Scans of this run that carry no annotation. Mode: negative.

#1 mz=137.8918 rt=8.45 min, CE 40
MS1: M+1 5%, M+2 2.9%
58.8901,1.9
100.9267,3.2
137.8919,100.0

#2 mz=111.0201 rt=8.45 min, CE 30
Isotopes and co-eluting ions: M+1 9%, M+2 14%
68.3584,13.5
111.0203,100.0

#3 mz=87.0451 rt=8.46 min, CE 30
63.5941,15.4
76.8060,16.3
87.0452,100.0

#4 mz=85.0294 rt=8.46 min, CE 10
84.9513,19.6
84.9907,100.0
85.0044,70.8
85.0295,18.3

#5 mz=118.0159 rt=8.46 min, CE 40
66.0098,2.9
90.0099,15.9
100.9259,100.0
101.9244,2.5
118.0159,44.1

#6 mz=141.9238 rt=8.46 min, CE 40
59.0137,24.7
60.0172,22.2
99.9258,39.1
141.9240,100.0

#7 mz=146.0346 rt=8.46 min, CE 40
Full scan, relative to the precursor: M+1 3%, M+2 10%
61.9886,56.0
66.0097,100.0
112.9183,19.7
118.0162,34.9
146.0364,42.9

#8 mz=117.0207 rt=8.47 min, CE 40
99.9259,100.0
117.0206,10.0

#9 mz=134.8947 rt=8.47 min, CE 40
66.0098,2.4
93.0207,1.2
99.9258,4.5
108.0314,1.5
134.8947,100.0

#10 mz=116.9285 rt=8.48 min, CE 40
90.0096,7.6
99.9258,2.6
100.9259,100.0

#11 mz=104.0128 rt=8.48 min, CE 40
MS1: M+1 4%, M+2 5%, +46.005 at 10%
66.6519,4.6
66.8436,5.1
84.8363,5.6
104.0129,100.0

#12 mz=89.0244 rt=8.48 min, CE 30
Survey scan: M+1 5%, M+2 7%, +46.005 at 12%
89.0245,100.0

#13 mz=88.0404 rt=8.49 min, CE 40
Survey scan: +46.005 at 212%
88.0403,100.0

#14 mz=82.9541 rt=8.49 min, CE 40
78.4734,4.0
82.9541,100.0

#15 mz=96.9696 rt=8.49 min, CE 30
78.9591,100.0
96.9696,63.4

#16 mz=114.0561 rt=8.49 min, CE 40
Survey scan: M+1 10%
97.9314,100.0
114.0557,66.9

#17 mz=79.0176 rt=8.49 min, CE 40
54.1641,10.2
67.9557,10.6
79.0176,100.0

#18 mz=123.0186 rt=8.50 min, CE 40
59.3037,10.0
60.3437,12.3
66.6146,10.6
71.9109,11.2
72.8532,11.1
92.2181,11.9
123.0186,100.0

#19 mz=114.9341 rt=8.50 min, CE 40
83.0837,0.5
84.9388,1.1
97.9314,19.8
99.9258,1.7
114.9342,100.0

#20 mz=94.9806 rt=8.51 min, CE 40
76.9701,100.0
94.9807,84.1

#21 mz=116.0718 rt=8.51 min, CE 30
99.9258,100.0
116.0717,30.1

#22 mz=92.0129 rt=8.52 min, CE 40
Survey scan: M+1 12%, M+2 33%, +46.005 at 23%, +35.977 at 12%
55.9048,22.8
64.9213,25.6
65.0146,90.1
66.0099,100.0

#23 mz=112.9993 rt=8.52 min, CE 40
68.9958,100.0
112.9990,42.6

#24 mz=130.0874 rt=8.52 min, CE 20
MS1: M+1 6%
50.5700,2.3
50.6420,2.3
75.0906,2.6
79.8987,2.7
130.0874,100.0

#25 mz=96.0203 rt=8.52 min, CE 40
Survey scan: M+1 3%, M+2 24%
78.9587,2.5
84.9597,1.8
96.0204,100.0

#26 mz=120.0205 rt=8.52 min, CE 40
61.9884,25.7
65.0146,2.3
66.0097,12.8
93.0207,100.0

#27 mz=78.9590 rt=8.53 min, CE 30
50.8217,5.4
56.0319,5.7
78.9590,100.0

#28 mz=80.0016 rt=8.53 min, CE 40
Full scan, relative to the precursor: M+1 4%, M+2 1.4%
56.0452,2.0
80.0016,100.0

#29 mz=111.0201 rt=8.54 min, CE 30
85.0008,22.3
93.1603,23.7
111.0196,100.0

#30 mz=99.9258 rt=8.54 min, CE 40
93.5694,2.3
99.9258,100.0

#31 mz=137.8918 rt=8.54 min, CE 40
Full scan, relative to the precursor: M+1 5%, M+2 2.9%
54.8925,1.8
66.0094,2.2
100.9264,3.9
108.0213,2.5
137.8919,100.0

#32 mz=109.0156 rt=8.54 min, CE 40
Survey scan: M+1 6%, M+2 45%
66.0098,4.7
100.9716,3.9
109.0155,100.0

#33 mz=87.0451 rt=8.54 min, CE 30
51.8982,17.1
78.5878,19.6
85.4399,20.9
87.0451,100.0

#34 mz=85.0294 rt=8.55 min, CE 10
57.9937,27.3
85.0296,100.0

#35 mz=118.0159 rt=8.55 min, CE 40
90.0097,5.3
100.9260,100.0
101.9242,3.3
118.0160,10.6

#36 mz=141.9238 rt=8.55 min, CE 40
59.0138,26.2
60.0173,19.1
63.0906,3.3
99.9259,37.6
141.9239,100.0

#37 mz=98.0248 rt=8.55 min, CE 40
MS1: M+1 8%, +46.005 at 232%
65.8695,7.6
66.0196,8.3
73.8725,7.0
98.0248,100.0

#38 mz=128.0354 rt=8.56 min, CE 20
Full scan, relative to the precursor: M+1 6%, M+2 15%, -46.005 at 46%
63.8599,3.9
83.6902,4.9
96.1999,4.1
128.0354,100.0

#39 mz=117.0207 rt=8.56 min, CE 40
99.9259,100.0
117.0206,9.1

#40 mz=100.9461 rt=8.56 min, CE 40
59.0140,6.8
93.9686,5.5
100.9462,100.0

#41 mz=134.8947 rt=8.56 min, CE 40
66.0098,0.8
99.9258,4.0
134.8947,100.0

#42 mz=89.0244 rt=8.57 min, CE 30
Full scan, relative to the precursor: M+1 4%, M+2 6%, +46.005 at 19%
85.3754,5.1
89.0244,100.0

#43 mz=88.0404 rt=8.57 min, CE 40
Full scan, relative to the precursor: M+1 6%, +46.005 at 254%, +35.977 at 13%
51.2988,12.0
69.1210,12.0
81.3002,11.6
88.0405,100.0

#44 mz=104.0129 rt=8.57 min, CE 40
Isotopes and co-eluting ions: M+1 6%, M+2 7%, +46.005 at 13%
69.4882,5.2
104.0129,100.0

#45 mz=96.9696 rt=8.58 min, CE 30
54.0479,6.5
65.8812,5.7
78.9591,100.0
96.9697,71.0

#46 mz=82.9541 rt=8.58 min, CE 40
82.9542,100.0
83.0124,11.6
83.0251,80.6

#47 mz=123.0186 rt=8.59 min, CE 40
111.9220,14.6
123.0191,100.0

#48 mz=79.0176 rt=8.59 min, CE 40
77.3700,10.2
79.0176,100.0

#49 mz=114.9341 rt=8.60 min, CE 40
84.9388,1.4
86.9550,0.6
97.9314,20.8
99.9261,1.9
114.9342,100.0

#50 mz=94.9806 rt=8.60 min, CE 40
54.9057,7.3
76.9701,100.0
94.9806,79.1

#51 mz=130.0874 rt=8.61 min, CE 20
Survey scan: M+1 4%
93.4270,2.6
127.4487,2.9
130.0874,100.0

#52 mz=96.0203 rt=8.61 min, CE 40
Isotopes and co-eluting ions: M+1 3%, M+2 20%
52.0022,2.7
77.9699,2.9
96.0202,100.0

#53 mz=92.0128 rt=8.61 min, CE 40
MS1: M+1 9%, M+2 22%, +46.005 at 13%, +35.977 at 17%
65.0147,67.2
66.0098,100.0
68.0861,22.5

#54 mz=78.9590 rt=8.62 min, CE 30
60.3907,7.4
78.9591,100.0

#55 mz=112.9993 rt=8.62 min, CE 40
68.9958,100.0
112.9994,44.9

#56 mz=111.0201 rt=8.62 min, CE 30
59.3299,20.9
111.0204,100.0

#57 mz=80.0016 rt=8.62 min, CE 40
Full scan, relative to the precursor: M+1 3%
80.0016,100.0
80.4877,2.0

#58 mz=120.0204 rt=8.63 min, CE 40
61.9884,32.4
66.0098,13.7
93.0207,100.0

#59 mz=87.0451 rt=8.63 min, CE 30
80.3052,17.3
87.0452,100.0

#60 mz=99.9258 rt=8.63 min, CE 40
51.1199,2.6
51.6502,2.4
91.0151,2.5
99.9258,100.0

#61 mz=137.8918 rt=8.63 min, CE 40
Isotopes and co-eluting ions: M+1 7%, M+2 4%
62.0080,1.8
66.0094,3.7
100.9261,4.2
137.8917,100.0

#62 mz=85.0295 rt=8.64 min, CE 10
84.9513,20.7
84.9907,40.4
85.0044,100.0
85.0296,17.3

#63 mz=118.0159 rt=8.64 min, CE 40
66.0096,2.5
90.0097,13.2
100.9259,100.0
101.9240,2.4
118.0158,43.2

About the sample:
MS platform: Thermo Orbitrap Exploris 120
Sample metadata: run type: pooled QC; chromatography: HILIC; Atlantis Premier BEH Z-HILIC Column (2.1 × 100 mm, 1.7 μm); material: Colon
Title: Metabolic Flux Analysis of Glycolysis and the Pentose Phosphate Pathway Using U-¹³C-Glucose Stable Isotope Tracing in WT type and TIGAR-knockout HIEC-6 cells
